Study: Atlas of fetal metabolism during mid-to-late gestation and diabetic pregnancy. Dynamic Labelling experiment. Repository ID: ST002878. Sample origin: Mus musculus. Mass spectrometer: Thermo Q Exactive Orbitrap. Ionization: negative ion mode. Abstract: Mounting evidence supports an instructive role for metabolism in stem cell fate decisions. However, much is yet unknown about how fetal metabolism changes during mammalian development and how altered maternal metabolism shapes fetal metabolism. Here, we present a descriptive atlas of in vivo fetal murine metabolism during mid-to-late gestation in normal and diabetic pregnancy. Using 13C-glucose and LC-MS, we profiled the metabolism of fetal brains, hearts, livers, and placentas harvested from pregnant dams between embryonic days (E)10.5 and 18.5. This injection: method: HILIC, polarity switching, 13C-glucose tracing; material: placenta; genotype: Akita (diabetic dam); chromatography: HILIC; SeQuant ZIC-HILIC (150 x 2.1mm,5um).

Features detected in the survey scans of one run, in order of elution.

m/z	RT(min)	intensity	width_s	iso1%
94.991	15.92	8.9e5	57	-
162.959	16.04	2.1e5	16	-
94.979	16.09	3.1e6	50	-
76.969	16.09	6.7e5	106	-
94.991	16.92	1.2e6	60	-
94.979	17.03	3.1e6	20	-
94.979	17.81	3.0e6	20	-
94.979	17.91	3.1e6	17	-
94.979	18.08	2.9e6	16	-
94.991	18.19	1.5e6	13	-
94.991	18.90	1.7e6	13	-
94.991	19.18	1.7e6	20	-
94.979	19.29	2.9e6	26	-
328.924	19.50	4.8e5	385	-
250.946	19.56	4.1e5	391	-
406.900	19.72	5.7e5	134	22
94.992	19.78	1.7e6	23	-
94.979	20.10	3.1e6	32	-
94.991	20.10	1.8e6	26	-
314.885	20.10	2.6e5	475	-
254.918	20.37	2.5e5	465	-
154.958	20.59	6.8e5	418	-
94.991	20.64	1.9e6	32	-
94.979	20.70	3.0e6	75	-
94.991	21.63	1.9e6	49	-
172.969	21.96	4.0e5	411	-
94.991	22.12	1.9e6	16	-
120.971	22.17	4.0e5	411	-
94.979	22.34	3.0e6	69	-
94.979	22.88	5.2e6	26	-
76.969	22.88	1.0e6	348	-
109.039	22.88	1.0e6	183	-
83.024	22.88	6.7e5	154	-
612.793	22.88	5.8e5	17	-
367.880	22.88	4.8e5	17	-
347.884	22.88	4.7e5	17	-
824.721	22.88	4.0e5	13	-
148.050	22.88	3.1e5	173	-
98.023	22.88	2.8e5	154	-
136.050	22.88	2.7e5	154	-
930.685	22.88	2.7e5	13	-
718.757	22.88	2.6e5	13	-
122.034	22.88	2.6e5	164	-
91.029	22.88	2.4e5	180	-
632.789	22.88	2.3e5	13	-
107.024	22.88	2.2e5	121	-
559.811	22.88	2.1e5	13	-
100.984	22.93	2.2e6	68	-
106.039	22.93	1.5e6	209	4
166.956	22.93	4.9e5	40	-
96.987	22.93	4.1e5	30	-
134.034	22.93	2.9e5	144	-
132.055	22.93	2.8e5	255	-
105.044	22.93	2.4e5	173	-
255.232	22.99	6.6e6	13	17
283.263	22.99	5.9e6	13	19
325.183	22.99	3.3e6	13	19
311.167	22.99	2.5e6	13	19
339.198	22.99	1.0e6	10	22
172.956	22.99	9.0e5	13	-
154.946	22.99	6.0e5	13	-
194.904	22.99	4.8e5	13	-
297.151	22.99	3.7e5	13	-
281.247	22.99	3.6e5	10	-
170.995	22.99	3.4e5	16	-
148.951	22.99	2.1e5	20	-
94.979	23.04	1.7e7	13	-
135.943	23.04	2.3e6	17	4
235.120	23.04	1.1e6	13	12
95.979	23.04	9.0e5	13	-
96.976	23.04	6.5e5	13	-
134.971	23.04	6.1e5	13	-
154.958	23.04	5.5e5	16	-
206.045	23.04	3.8e5	27	-
136.941	23.04	3.6e5	13	-
254.918	23.04	3.1e5	13	-
172.969	23.04	3.1e5	13	-
250.946	23.04	3.0e5	13	-
194.951	23.04	2.5e5	16	-
312.010	23.04	2.4e5	27	-
170.117	23.04	2.1e5	17	-
336.326	23.15	3.8e5	13	23
205.158	23.15	3.2e5	13	-
101.059	24.02	5.3e5	59	-
94.979	24.59	2.1e6	107	-
101.059	24.88	5.5e5	49	-
101.059	25.69	5.7e5	31	-
94.979	25.98	1.7e6	117	-
101.059	26.38	5.8e5	44	-
100.984	26.84	1.4e6	24	-
94.979	27.81	1.3e6	24	-
